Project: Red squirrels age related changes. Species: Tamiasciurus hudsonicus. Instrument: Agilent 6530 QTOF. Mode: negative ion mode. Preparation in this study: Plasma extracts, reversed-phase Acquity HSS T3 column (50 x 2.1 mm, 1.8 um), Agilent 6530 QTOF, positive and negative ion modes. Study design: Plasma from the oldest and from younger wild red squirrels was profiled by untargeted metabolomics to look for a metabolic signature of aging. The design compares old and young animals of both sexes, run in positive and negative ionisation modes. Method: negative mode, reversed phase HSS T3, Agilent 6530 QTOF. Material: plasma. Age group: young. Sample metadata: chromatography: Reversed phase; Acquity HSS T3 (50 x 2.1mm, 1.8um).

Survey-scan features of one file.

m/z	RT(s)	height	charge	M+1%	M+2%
511.255	762	1.1e4	1	29	13
525.235	762	5.0e3	1	31	-
207.052	762	2.1e3	-	-	-
535.219	763	3.1e3	1	34	-
164.927	763	1.9e3	-	-	-
399.190	763	1.7e3	-	-	-
762.245	763	3.1e3	2	82	-
265.852	764	1.8e3	-	-	-
527.250	765	7.5e3	1	29	12
441.140	765	1.8e3	1	19	-
359.171	766	6.6e3	1	25	-
575.211	766	2.0e3	1	39	-
201.113	767	2.1e3	-	-	-
297.114	767	2.5e3	1	28	-
333.091	768	3.4e3	-	-	-
262.148	768	2.1e3	-	-	-
481.078	771	5.8e3	1	24	6
341.125	771	2.0e3	-	-	-
229.144	773	2.1e3	-	-	-
706.313	773	1.9e3	-	-	-
525.234	774	3.1e3	1	33	-
359.172	775	7.8e3	1	24	-
509.240	776	8.3e3	1	30	-
387.177	776	1.8e3	-	-	-
523.219	776	1.7e3	1	30	-
200.129	778	4.0e3	-	-	-
386.172	779	2.1e3	-	-	-
201.114	779	9.5e3	1	11	-
173.118	779	6.8e3	1	13	-
273.170	780	3.1e3	-	-	-
211.097	780	1.9e3	-	-	-
190.928	782	1.9e3	-	-	-
423.202	784	4.2e3	1	25	-
413.174	785	4.2e3	1	23	-
441.159	785	3.2e3	1	32	-
511.254	787	5.6e3	1	36	-
575.211	787	2.3e3	1	34	-
331.150	788	3.1e3	1	29	-
445.207	789	1.0e4	1	23	8
530.279	790	6.4e3	1	40	11
443.151	790	2.3e3	-	-	-
453.174	791	5.7e3	-	-	-
313.120	791	2.0e3	-	-	-
605.222	792	2.4e3	1	30	-
209.094	792	2.0e3	-	-	-
175.023	792	2.2e3	-	-	-
341.125	793	2.6e3	-	-	-
327.146	793	2.0e3	-	-	-
415.175	793	2.0e3	-	-	-
319.139	796	6.3e3	-	-	-
295.077	796	2.3e3	-	-	-
217.061	796	8.0e3	-	-	-
113.097	796	4.2e3	-	-	-
195.078	796	2.4e3	-	-	-
283.966	796	2.0e3	-	-	-
341.193	797	7.5e3	1	19	-
319.211	797	4.3e3	1	21	-
409.134	797	4.3e3	-	-	-
219.058	797	3.5e3	-	-	-
289.062	797	2.5e3	-	-	-
283.968	797	2.1e3	-	-	-
119.036	797	4.3e3	-	-	-
213.113	800	3.6e3	1	14	-
381.227	801	2.2e3	-	-	-
513.269	801	1.9e3	-	-	-
511.254	803	2.7e3	1	32	-
381.161	805	2.1e3	1	19	-
178.977	807	2.7e3	-	-	-
385.171	807	1.7e3	1	22	27
291.144	807	3.0e3	-	-	-
399.193	809	2.0e3	1	29	-
203.128	810	7.1e3	1	16	-
223.098	811	2.3e3	-	-	-
207.050	811	1.7e3	-	-	-
271.154	812	2.3e3	1	20	-
523.219	813	2.0e3	1	36	-
530.279	814	9.0e3	1	31	12
428.229	814	1.8e3	-	-	-
313.119	815	2.6e3	-	-	-
422.182	815	1.8e3	1	37	-
405.193	815	1.2e4	1	25	6
455.189	817	2.0e3	-	-	-
381.159	817	4.2e3	1	23	-
341.124	818	6.2e3	1	17	-
373.154	818	1.8e3	1	23	-
173.118	819	5.0e3	1	11	-
169.087	820	2.3e3	-	-	-
199.133	820	2.0e3	-	-	-
507.223	820	2.6e3	-	-	-
213.113	821	1.7e3	-	-	-
134.867	823	2.1e3	-	-	-
200.129	823	1.9e3	-	-	-
253.106	825	3.0e3	-	-	-
509.241	825	1.8e3	-	-	-
525.237	827	3.4e3	1	26	-
455.190	827	2.6e3	1	25	-
190.928	827	2.0e3	-	-	-
377.183	829	2.4e3	1	21	-
447.222	830	1.9e3	-	-	-
419.228	830	4.7e3	1	31	-
